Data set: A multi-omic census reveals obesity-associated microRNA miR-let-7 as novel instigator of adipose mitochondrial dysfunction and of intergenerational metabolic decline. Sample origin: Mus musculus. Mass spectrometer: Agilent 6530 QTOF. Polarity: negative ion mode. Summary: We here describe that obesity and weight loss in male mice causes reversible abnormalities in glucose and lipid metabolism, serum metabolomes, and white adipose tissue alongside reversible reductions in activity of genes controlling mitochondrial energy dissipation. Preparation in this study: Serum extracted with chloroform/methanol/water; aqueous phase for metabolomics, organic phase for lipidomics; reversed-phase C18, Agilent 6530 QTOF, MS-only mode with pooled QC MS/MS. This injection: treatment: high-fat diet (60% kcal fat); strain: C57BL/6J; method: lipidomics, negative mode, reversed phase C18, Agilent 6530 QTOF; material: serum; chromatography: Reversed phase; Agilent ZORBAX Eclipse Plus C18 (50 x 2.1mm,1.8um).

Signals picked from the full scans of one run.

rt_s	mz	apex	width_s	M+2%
325	223.145	1.4e3	8	-
325	897.598	1.1e3	4	-
325	337.239	2.8e3	60	-
325	1007.600	2.0e3	12	-
325	195.085	1.3e3	6	-
326	101.008	1.7e3	6	-
326	253.035	1.6e3	6	-
326	374.996	2.1e3	32	-
326	469.033	1.7e3	6	-
326	221.011	1.3e3	4	-
326	209.009	1.2e3	16	-
327	912.596	2.6e3	6	-
327	269.096	1.8e3	3	-
327	155.004	2.3e3	8	-
327	422.132	1.1e3	6	-
328	770.517	3.1e3	5	-
328	171.138	1.6e3	24	-
328	800.584	2.5e3	7	-
328	212.102	1.5e3	38	-
328	269.092	1.5e3	3	-
328	156.031	1.3e3	7	-
328	833.600	1.1e3	11	-
328	722.515	1.1e3	8	-
329	59.080	3.4e3	24	-
329	113.074	1.7e3	11	-
329	1602.164	1.4e3	8	43
329	960.599	1.2e3	11	-
330	203.033	1.8e3	20	-
330	219.013	1.2e3	9	-
330	804.583	3.3e3	7	-
330	903.601	1.3e3	18	-
331	976.582	3.3e3	11	19
331	871.539	2.8e3	5	-
331	802.596	2.7e3	9	-
331	353.211	1.4e3	6	-
331	1660.164	1.2e3	7	68
332	794.556	2.7e3	11	50
332	936.594	1.7e3	12	32
332	212.099	1.4e3	5	-
332	283.036	2.2e3	10	-
332	806.587	1.2e3	5	-
333	916.598	1.7e3	11	-
333	876.558	1.6e3	7	-
333	928.531	1.3e3	6	-
334	730.575	1.2e3	6	-
334	803.615	2.4e3	7	-
334	1140.586	1.3e3	14	-
335	1058.583	1.7e3	12	-
336	101.005	2.1e3	12	-
336	908.599	2.0e3	7	-
336	1064.599	1.9e3	13	-
336	219.010	1.1e3	18	-
336	575.434	1.1e3	7	-
336	456.998	1.1e3	27	-
337	644.532	2.3e3	5	-
337	253.038	1.8e3	13	-
337	61.992	1.5e3	10	-
337	321.005	1.2e3	9	-
338	59.080	3.4e3	26	-
338	469.032	3.2e3	7	-
338	151.003	1.9e3	24	-
338	373.014	1.9e3	7	-
338	335.038	1.7e3	8	-
338	806.590	1.4e3	4	-
338	225.011	2.1e3	3	-
338	453.397	2.1e3	19	-
338	880.602	1.8e3	18	-
338	341.118	1.7e3	6	-
338	276.996	1.6e3	9	-
338	563.471	1.6e3	7	-
338	113.992	1.3e3	18	-
338	365.035	1.3e3	5	-
338	499.174	1.2e3	7	-
339	291.012	3.0e3	10	-
339	143.996	2.7e3	22	-
339	285.185	2.0e3	12	-
339	545.016	2.0e3	8	-
339	224.030	2.5e3	8	-
339	800.602	2.3e3	6	-
339	269.095	2.2e3	12	-
339	209.009	1.9e3	9	-
339	269.251	1.6e3	3	-
339	860.621	1.6e3	5	-
339	551.034	1.4e3	6	-
339	138.025	1.1e3	12	-
340	101.008	1.9e3	6	-
340	309.182	1.7e3	18	-
340	415.309	1.7e3	190	-
340	874.597	1.1e3	4	-
340	179.061	1.7e3	11	-
340	340.129	1.5e3	18	-
341	780.521	2.5e3	6	-
341	225.013	1.9e3	4	-
341	171.135	1.5e3	11	-
341	466.313	1.5e3	59	-
341	1166.601	1.3e3	6	-
341	116.976	1.2e3	21	-
341	882.489	1.1e3	5	-
341	910.524	3.2e3	4	-
341	1482.899	1.9e3	6	-
341	341.117	1.7e3	3	-
341	475.215	1.4e3	34	-
341	993.528	1.3e3	4	-
341	277.189	2.5e3	35	-
341	352.217	1.9e3	28	-
341	283.036	1.8e3	12	-
341	858.525	1.6e3	5	-
341	776.562	1.6e3	6	-
341	269.245	1.6e3	6	-
341	288.019	1.5e3	5	-
341	798.532	1.5e3	5	-
341	121.035	1.4e3	14	-
342	1090.616	2.3e3	6	31
342	572.483	1.8e3	5	-
342	747.815	1.8e3	5	-
342	934.616	1.4e3	5	-
343	876.615	3.2e3	10	-
343	778.594	2.0e3	5	-
343	1084.599	1.8e3	5	-
343	650.501	1.9e3	4	-
343	753.534	1.3e3	7	-
343	221.016	1.1e3	8	-
344	858.595	1.2e3	4	-
344	1002.596	3.4e3	8	-
344	582.512	2.6e3	7	-
344	788.622	2.1e3	7	-
344	217.126	1.8e3	6	-
344	186.043	1.3e3	29	-
346	256.239	2.2e3	4	-
346	1534.114	1.1e3	8	52
346	822.568	2.1e3	9	-
346	282.258	1.4e3	5	-
346	860.605	1.3e3	8	-
346	219.007	1.1e3	4	-
347	806.535	2.2e3	6	-
347	236.975	1.9e3	9	-
347	867.647	1.6e3	8	-
347	176.061	1.3e3	15	-
347	653.470	1.7e3	8	-
347	762.513	1.3e3	10	-
348	292.036	1.9e3	3	-
348	309.184	1.6e3	7	-
348	584.513	1.1e3	5	-
349	946.580	1.8e3	7	-
350	644.531	2.2e3	6	-
350	878.606	2.1e3	8	-
350	930.631	1.3e3	9	-
350	807.545	1.1e3	12	-
350	449.153	1.2e3	36	-
350	176.059	1.2e3	6	-
351	157.005	3.3e3	5	-
351	896.620	1.6e3	7	-
351	929.627	2.8e3	12	-
351	135.034	2.1e3	14	-
351	862.638	1.5e3	6	-
352	240.977	1.2e3	7	-
352	802.617	2.6e3	7	-
353	1026.596	2.8e3	11	-
353	155.004	2.1e3	7	-
353	212.102	1.5e3	30	-
353	814.637	1.4e3	8	-
353	842.597	1.1e3	10	-
353	335.224	1.4e3	16	-
353	806.528	1.1e3	2	-
354	752.592	2.7e3	4	-
354	171.138	1.6e3	13	-
354	760.531	2.6e3	14	-
354	287.998	1.7e3	3	-
354	219.012	1.2e3	5	-
355	819.619	1.9e3	4	-
355	511.354	1.7e3	41	-
355	288.031	1.4e3	3	-
355	878.617	1.1e3	2	-
355	1108.599	1.2e3	7	-
356	489.397	2.9e3	7	-
356	1027.602	1.8e3	10	-
356	736.531	2.3e3	8	-
357	221.008	1.2e3	6	-
357	800.626	3.2e3	6	-
357	838.640	2.0e3	7	-
357	283.037	2.0e3	6	-
357	918.621	1.9e3	7	-
357	1114.616	1.4e3	10	-
358	778.619	2.7e3	7	-
358	225.007	1.9e3	5	-
358	1009.618	1.3e3	14	-
358	210.042	1.1e3	36	-
358	906.553	2.9e3	6	-
358	976.625	2.4e3	8	-
358	988.550	1.6e3	5	-
359	449.364	3.3e3	18	-
359	902.605	3.1e3	7	-
359	818.613	2.4e3	3	-
359	622.543	1.9e3	7	-
359	840.591	1.3e3	7	-
359	209.009	1.2e3	4	-
359	217.166	1.1e3	2	-
359	457.002	1.1e3	6	-
359	538.522	2.5e3	5	-
359	217.126	2.0e3	54	-
359	469.030	1.6e3	4	-
359	652.520	1.4e3	7	-
359	369.363	1.1e3	13	-
360	628.553	2.2e3	7	-
360	113.075	1.7e3	10	-
360	977.628	1.5e3	7	35
360	762.544	1.5e3	15	-
360	577.452	1.2e3	7	-
360	341.118	1.5e3	11	-
360	852.601	1.2e3	8	-
361	369.304	2.2e3	7	-
361	925.655	1.8e3	4	-
361	874.581	1.5e3	4	-
361	297.090	1.2e3	12	-
361	450.366	1.1e3	12	-
361	770.600	2.8e3	6	-
361	878.563	2.0e3	4	-
361	637.471	1.5e3	7	-
361	584.529	1.3e3	8	-
361	776.566	1.2e3	7	-
361	254.225	1.1e3	23	-
362	1012.554	2.6e3	8	-
362	155.006	2.3e3	19	-
362	1006.538	1.4e3	8	-
362	564.439	1.4e3	4	-
362	475.215	1.4e3	10	-
362	932.562	1.2e3	5	-
362	563.439	3.2e3	7	-
362	925.636	1.4e3	3	-
362	1578.140	1.1e3	5	-
363	241.220	1.8e3	29	-
363	931.556	2.4e3	8	-
363	818.594	1.8e3	11	-
363	851.552	1.7e3	7	-
363	856.614	1.6e3	6	-
363	776.559	1.5e3	3	-
363	1013.557	1.5e3	7	-
364	225.010	1.8e3	7	-
364	203.032	1.5e3	7	-
364	121.035	1.4e3	17	-
364	288.019	1.4e3	4	-
364	826.630	1.2e3	7	-
364	696.546	1.5e3	8	-
364	737.534	1.1e3	12	-
364	782.536	1.1e3	7	-
365	798.643	2.6e3	6	-
365	796.586	2.4e3	8	-
365	1116.631	1.9e3	8	-
365	393.377	1.8e3	8	-
365	1192.614	1.1e3	7	-
365	1028.609	2.0e3	8	31
365	1110.617	1.6e3	9	-
365	203.035	1.1e3	4	-
366	475.212	1.5e3	15	-
366	854.619	2.3e3	7	-
366	840.634	1.7e3	4	-
367	610.543	2.5e3	6	-
367	113.075	1.9e3	5	-
367	221.007	1.3e3	4	-
367	202.038	1.2e3	6	-
367	597.355	1.2e3	14	-
367	940.630	1.8e3	7	-
368	565.450	2.3e3	7	-
368	101.005	1.7e3	16	-
368	195.090	1.4e3	6	-
368	309.186	1.4e3	3	-
368	925.660	2.5e3	7	-
368	340.130	1.3e3	21	-
369	702.544	2.7e3	9	-
369	824.568	1.3e3	6	-
369	292.035	1.3e3	3	-
369	447.209	1.2e3	18	-
369	157.087	1.1e3	25	-
369	926.634	2.3e3	3	-
369	203.033	1.8e3	14	-
369	850.600	1.5e3	5	-
369	595.543	1.3e3	9	-
369	335.223	1.3e3	18	-
370	1004.612	2.7e3	10	-
370	876.620	2.6e3	6	-
370	901.604	1.3e3	9	-
370	335.036	1.2e3	4	-
370	906.627	2.3e3	9	-
370	793.560	2.3e3	7	-
370	822.587	2.2e3	10	-
370	172.035	2.0e3	15	-
371	772.588	3.3e3	7	-
371	1634.225	1.2e3	7	62
371	1174.631	1.2e3	14	-
371	852.616	2.3e3	7	-
371	1086.613	1.9e3	10	-
371	186.043	1.2e3	9	-
371	833.601	1.1e3	2	-
372	952.653	2.9e3	6	-
372	1092.630	2.8e3	11	-
372	219.010	1.3e3	26	-
372	823.588	1.3e3	9	-
372	907.632	1.3e3	10	-
372	977.636	1.2e3	10	-
372	900.601	2.1e3	9	-
372	285.185	1.8e3	26	-
372	171.135	1.4e3	10	-
372	563.462	1.3e3	5	-
373	283.036	2.1e3	18	-
373	926.622	1.8e3	17	-
373	225.014	1.7e3	4	-
373	864.643	1.3e3	11	-
373	769.564	2.6e3	8	-
373	773.591	1.7e3	9	-
373	151.003	1.7e3	71	-
373	1005.616	1.5e3	9	-
373	580.398	1.2e3	24	-
374	830.629	2.5e3	11	-
374	253.034	1.6e3	4	-
374	804.629	1.6e3	13	-
374	1033.675	1.4e3	7	-
375	288.015	1.9e3	3	-
375	876.636	1.6e3	3	-
375	1034.648	1.5e3	8	-
375	475.214	1.4e3	44	-
375	1168.616	1.4e3	12	-
375	224.029	3.4e3	35	-
375	951.673	3.2e3	8	-
375	880.640	2.0e3	16	-
375	352.217	1.9e3	57	-
375	879.633	1.8e3	8	-
375	796.626	1.5e3	10	-
376	59.080	3.4e3	4	-
376	101.006	1.8e3	4	-
376	269.249	1.8e3	31	-
376	463.379	1.7e3	19	-
376	341.115	1.7e3	10	-
376	227.204	1.7e3	6	-
376	884.642	1.2e3	14	-
376	253.146	1.1e3	20	-
376	155.033	1.1e3	6	-
377	878.628	3.1e3	8	-
377	836.625	2.9e3	7	-
377	800.625	2.7e3	7	26
377	253.038	1.5e3	4	-
377	913.659	1.4e3	10	-
377	401.142	1.3e3	13	-
377	920.641	1.1e3	8	-
377	834.611	1.1e3	10	-
377	269.097	1.9e3	7	-
377	875.665	1.5e3	2	-
377	936.631	1.5e3	8	-
378	786.646	2.4e3	7	-
378	225.011	2.0e3	6	-
378	580.406	1.2e3	5	-
378	306.031	3.3e3	55	-
378	818.620	2.0e3	5	-
378	374.999	1.4e3	7	-
378	113.993	1.4e3	23	-
378	876.648	1.2e3	5	-
378	254.223	1.1e3	10	-
379	824.653	2.4e3	6	-
379	952.640	1.8e3	4	-
379	914.635	1.5e3	5	-
379	101.023	1.2e3	4	-
380	291.162	2.8e3	4	-
380	253.035	1.4e3	8	-
380	195.086	1.3e3	6	-
380	979.648	1.1e3	7	-
380	822.631	1.6e3	7	-
380	247.174	1.3e3	4	-
380	1102.560	1.3e3	8	-
380	321.011	1.1e3	3	-
380	482.159	1.1e3	2	-
381	59.080	3.3e3	7	-
381	939.671	1.9e3	8	-
381	875.646	1.5e3	12	-
381	241.221	1.4e3	20	-
381	202.036	1.2e3	13	-
381	1020.554	3.0e3	7	-
381	808.549	2.9e3	7	-
381	1085.722	2.8e3	6	43
381	359.004	1.2e3	9	-
381	1021.671	1.1e3	5	-
382	481.428	2.0e3	14	-
382	1014.546	1.2e3	6	-
383	886.542	2.0e3	5	-
383	1037.646	1.4e3	9	-
384	955.646	2.2e3	14	-
384	819.617	1.9e3	6	-
384	1532.181	1.4e3	5	46
384	1078.560	1.3e3	6	-
384	996.554	2.9e3	6	-
384	812.659	1.3e3	7	-
384	297.089	1.2e3	10	-
384	417.324	1.1e3	20	-
385	288.019	1.5e3	4	-
385	990.544	1.4e3	8	-
385	531.445	1.2e3	9	-
385	887.543	1.1e3	5	-
385	291.203	2.7e3	55	-
385	319.234	1.5e3	26	-
385	974.567	1.3e3	6	-
386	1022.571	3.0e3	8	25
386	852.633	1.7e3	7	-
